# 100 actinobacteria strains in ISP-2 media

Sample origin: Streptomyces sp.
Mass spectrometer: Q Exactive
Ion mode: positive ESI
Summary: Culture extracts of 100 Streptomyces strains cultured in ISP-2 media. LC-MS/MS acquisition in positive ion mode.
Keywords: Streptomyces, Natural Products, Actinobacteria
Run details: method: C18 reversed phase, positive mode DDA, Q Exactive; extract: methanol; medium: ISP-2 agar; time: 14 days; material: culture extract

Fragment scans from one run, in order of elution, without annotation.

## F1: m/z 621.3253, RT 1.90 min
mz | Int.
----- | -----
116.070 | 43
126.055 | 59
195.113 | 114
213.123 | 504
310.176 | 356
407.229 | 999
408.232 | 144

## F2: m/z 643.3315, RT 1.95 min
mz | Int.
----- | -----
129.102 | 117
155.081 | 214
213.087 | 127
217.118 | 271
284.124 | 999
300.155 | 126
314.134 | 204
369.213 | 510
397.208 | 829
399.224 | 116
427.219 | 199
468.282 | 167
496.277 | 280
643.334 | 353

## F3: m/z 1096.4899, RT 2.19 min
mz | Int.
----- | -----
132.102 | 270
229.155 | 486
241.082 | 330
243.109 | 369
258.108 | 277
339.203 | 331
354.141 | 280
369.140 | 631
483.183 | 562
500.210 | 293
594.215 | 373
611.242 | 999
723.258 | 286
740.284 | 673

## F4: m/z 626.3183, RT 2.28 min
mz | Int.
----- | -----
200.139 | 127
213.087 | 159
228.134 | 163
266.113 | 140
283.140 | 209
284.124 | 329
381.140 | 236
396.224 | 280
398.167 | 999
466.230 | 142
483.256 | 216
494.224 | 173
511.251 | 684
529.227 | 139

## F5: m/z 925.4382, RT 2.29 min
mz | Int.
----- | -----
284.125 | 21
377.147 | 23
397.183 | 25
414.234 | 22
415.194 | 28
440.225 | 25
495.181 | 20
512.210 | 178
513.214 | 16
592.236 | 28
795.326 | 38
812.352 | 70
908.418 | 19
925.437 | 999

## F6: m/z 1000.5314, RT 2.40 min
mz | Int.
----- | -----
129.102 | 352
227.103 | 545
230.114 | 341
239.150 | 295
240.134 | 257
303.203 | 540
310.140 | 499
328.150 | 437
438.198 | 376
456.209 | 734
532.309 | 193
584.304 | 727
758.404 | 999
1000.531 | 948

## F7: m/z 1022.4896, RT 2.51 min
mz | Int.
----- | -----
283.140 | 20
397.183 | 17
415.193 | 16
440.225 | 19
495.183 | 17
512.210 | 143
592.236 | 16
782.414 | 16
794.344 | 24
879.431 | 26
907.427 | 41
925.437 | 68
926.439 | 16
1022.490 | 999

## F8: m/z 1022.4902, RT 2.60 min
mz | Int.
----- | -----
213.123 | 29
283.141 | 19
415.192 | 19
440.227 | 16
496.241 | 16
512.210 | 138
592.237 | 16
782.416 | 18
794.343 | 30
879.431 | 35
907.430 | 32
925.436 | 57
926.443 | 22
1022.490 | 999

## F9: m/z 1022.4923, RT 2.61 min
mz | Int.
----- | -----
213.123 | 35
283.140 | 20
397.183 | 13
440.227 | 22
495.185 | 15
512.210 | 137
592.239 | 14
782.416 | 13
794.345 | 16
879.434 | 27
907.426 | 37
925.437 | 68
926.441 | 14
1022.490 | 999

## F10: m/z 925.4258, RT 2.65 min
mz | Int.
----- | -----
155.081 | 66
186.087 | 51
225.123 | 73
240.098 | 115
258.108 | 71
288.119 | 292
298.103 | 102
315.130 | 100
354.165 | 97
482.225 | 172
521.235 | 56
522.220 | 54
539.246 | 999
540.250 | 98

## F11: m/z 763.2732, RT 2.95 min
mz | Int.
----- | -----
129.102 | 31
211.144 | 47
227.103 | 69
340.187 | 164
425.275 | 56
542.203 | 34
625.241 | 190
643.251 | 999
644.254 | 159

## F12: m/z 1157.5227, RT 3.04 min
mz | Int.
----- | -----
256.144 | 125
283.140 | 121
284.124 | 69
284.139 | 239
341.161 | 131
396.224 | 117
398.167 | 299
428.193 | 107
511.251 | 320
629.268 | 87
630.252 | 166
647.278 | 999
648.281 | 110
760.363 | 106

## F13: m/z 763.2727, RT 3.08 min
mz | Int.
----- | -----
542.203 | 98
625.241 | 159
643.251 | 999
644.254 | 163
763.270 | 43

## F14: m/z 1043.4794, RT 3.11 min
mz | Int.
----- | -----
256.144 | 180
283.140 | 150
284.124 | 115
284.139 | 493
341.161 | 173
396.224 | 194
398.167 | 467
428.193 | 151
483.256 | 102
494.224 | 109
511.251 | 461
515.225 | 126
533.235 | 999
534.240 | 122

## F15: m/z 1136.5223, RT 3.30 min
mz | Int.
----- | -----
201.123 | 126
284.124 | 678
312.155 | 114
369.213 | 251
397.208 | 736
429.234 | 115
468.281 | 149
496.277 | 443
610.320 | 153
625.319 | 194
709.388 | 141
825.435 | 999
826.438 | 163
923.412 | 231

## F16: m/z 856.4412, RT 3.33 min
mz | Int.
----- | -----
212.103 | 237
292.092 | 236
328.114 | 720
425.130 | 419
441.198 | 466
442.157 | 999
527.245 | 551
538.214 | 720
540.266 | 268
555.241 | 949
609.288 | 226
626.317 | 220
637.282 | 394
654.309 | 430

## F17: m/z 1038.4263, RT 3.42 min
mz | Int.
----- | -----
136.076 | 120
213.087 | 170
282.181 | 322
328.114 | 999
344.145 | 90
413.203 | 366
441.198 | 715
442.203 | 83
576.266 | 327
586.249 | 90
604.262 | 333
757.251 | 163
925.339 | 124
1010.430 | 87

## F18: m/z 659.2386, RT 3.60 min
mz | Int.
----- | -----
132.011 | 124
194.081 | 190
285.123 | 147
297.123 | 242
299.139 | 81
347.160 | 222
359.160 | 108
448.154 | 64
450.202 | 221
460.186 | 487
461.190 | 83
478.197 | 999
479.178 | 100
479.203 | 160

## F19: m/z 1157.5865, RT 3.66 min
mz | Int.
----- | -----
167.082 | 102
212.103 | 392
229.155 | 999
314.150 | 135
419.192 | 91
440.250 | 347
470.203 | 97
516.210 | 194
534.220 | 288
587.244 | 119
605.257 | 272
690.346 | 329
700.329 | 139
718.340 | 170

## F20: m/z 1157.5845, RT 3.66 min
mz | Int.
----- | -----
212.103 | 467
229.155 | 999
314.150 | 138
401.182 | 112
440.251 | 353
470.204 | 111
498.198 | 101
516.209 | 140
534.219 | 364
569.235 | 106
605.257 | 327
690.347 | 371
700.330 | 162
718.341 | 254

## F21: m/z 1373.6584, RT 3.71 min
mz | Int.
----- | -----
167.082 | 81
212.103 | 398
229.155 | 999
440.250 | 421
516.207 | 137
534.219 | 334
553.335 | 63
605.258 | 63
647.305 | 110
785.307 | 55
803.321 | 60
821.331 | 71
916.403 | 86
934.412 | 154

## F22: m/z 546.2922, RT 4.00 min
mz | Int.
----- | -----
129.102 | 173
141.102 | 47
155.081 | 115
176.071 | 63
192.065 | 46
197.128 | 164
215.139 | 50
302.150 | 141
320.160 | 59
332.160 | 999
333.164 | 101
350.171 | 428
351.175 | 43
546.292 | 421

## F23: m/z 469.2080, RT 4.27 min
mz | Int.
----- | -----
243.088 | 103
378.154 | 999
379.157 | 100

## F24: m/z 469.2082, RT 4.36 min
mz | Int.
----- | -----
243.088 | 115
378.154 | 999
379.157 | 122

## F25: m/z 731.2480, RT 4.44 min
mz | Int.
----- | -----
355.061 | 89
373.072 | 130
401.067 | 147
455.114 | 99
473.089 | 91
473.124 | 999
474.127 | 131
501.119 | 255
502.122 | 40
519.129 | 190
583.186 | 84
631.195 | 64
713.238 | 75
731.247 | 568

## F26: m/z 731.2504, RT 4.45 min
mz | Int.
----- | -----
355.062 | 83
373.072 | 101
401.067 | 166
442.093 | 39
455.113 | 70
473.089 | 125
473.124 | 999
474.127 | 126
501.119 | 210
519.129 | 164
583.185 | 97
631.194 | 81
713.240 | 63
731.247 | 507

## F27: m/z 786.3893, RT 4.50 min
mz | Int.
----- | -----
452.237 | 43
470.248 | 58
648.358 | 558
649.361 | 97
666.369 | 999
667.371 | 164
786.390 | 480

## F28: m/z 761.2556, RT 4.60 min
mz | Int.
----- | -----
485.124 | 36
503.135 | 999
504.137 | 150
531.130 | 187
532.132 | 42
549.139 | 159
550.142 | 35
599.180 | 39
761.256 | 614

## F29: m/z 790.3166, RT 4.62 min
mz | Int.
----- | -----
487.140 | 453
488.143 | 61
515.135 | 190
533.145 | 87
745.262 | 999
746.264 | 199

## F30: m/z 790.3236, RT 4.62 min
mz | Int.
----- | -----
487.140 | 503
488.143 | 53
515.135 | 192
516.137 | 31
533.145 | 110
583.184 | 32
745.262 | 999
746.265 | 212
